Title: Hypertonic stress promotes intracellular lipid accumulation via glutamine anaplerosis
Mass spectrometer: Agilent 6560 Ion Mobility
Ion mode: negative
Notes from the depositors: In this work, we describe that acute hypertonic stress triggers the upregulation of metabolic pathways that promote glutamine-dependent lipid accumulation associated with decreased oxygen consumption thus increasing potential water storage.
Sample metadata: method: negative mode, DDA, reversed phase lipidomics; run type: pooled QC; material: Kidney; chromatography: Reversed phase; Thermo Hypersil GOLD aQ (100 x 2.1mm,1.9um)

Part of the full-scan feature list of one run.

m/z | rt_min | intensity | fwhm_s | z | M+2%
629.0373 | 18.97 | 3.7e3 | 6 | - | -
273.0085 | 18.97 | 3.7e3 | 11 | - | -
715.0360 | 18.97 | 3.6e3 | 34 | - | -
665.0364 | 18.97 | 3.5e3 | 22 | - | -
559.0259 | 18.98 | 4.4e3 | 49 | - | -
695.0364 | 18.98 | 4.1e3 | 55 | - | -
180.9898 | 18.98 | 4.0e3 | 64 | - | -
254.9874 | 18.98 | 3.7e3 | 5 | - | -
797.0446 | 18.98 | 3.7e3 | 18 | - | -
533.0277 | 18.98 | 3.7e3 | 14 | - | -
333.0112 | 18.98 | 3.6e3 | 9 | - | -
525.0166 | 18.98 | 3.5e3 | 7 | - | -
280.9992 | 18.99 | 4.6e3 | 52 | - | -
241.0052 | 18.99 | 4.4e3 | 8 | - | -
379.0056 | 18.99 | 4.1e3 | 13 | - | -
493.0221 | 18.99 | 3.7e3 | 17 | - | -
477.0249 | 18.99 | 3.7e3 | 6 | - | -
655.0310 | 18.99 | 3.6e3 | 25 | - | -
216.9903 | 18.99 | 3.5e3 | 8 | - | -
944.9403 | 19.01 | 6.8e3 | 120 | - | -
431.0158 | 19.01 | 4.7e3 | 11 | - | -
575.0281 | 19.01 | 4.5e3 | 78 | - | -
519.0218 | 19.01 | 3.9e3 | 10 | - | -
877.0541 | 19.01 | 3.8e3 | 65 | - | -
819.0512 | 19.01 | 3.7e3 | 78 | - | -
435.0165 | 19.02 | 4.6e3 | 22 | - | -
609.0328 | 19.02 | 3.9e3 | 37 | - | -
395.0110 | 19.03 | 4.8e3 | 37 | - | -
643.0369 | 19.03 | 4.6e3 | 13 | - | -
611.0306 | 19.03 | 4.5e3 | 62 | - | -
661.0347 | 19.03 | 4.3e3 | 52 | - | -
623.0327 | 19.03 | 4.1e3 | 65 | - | -
573.0289 | 19.03 | 3.9e3 | 90 | - | -
845.0497 | 19.03 | 3.6e3 | 45 | - | -
617.0341 | 19.03 | 3.5e3 | 37 | - | -
399.0163 | 19.03 | 3.5e3 | 7 | - | -
284.9990 | 19.04 | 4.3e3 | 28 | - | -
311.1687 | 19.04 | 3.9e3 | 50 | - | -
525.0247 | 19.04 | 3.9e3 | 24 | - | -
563.0283 | 19.04 | 3.9e3 | 13 | - | -
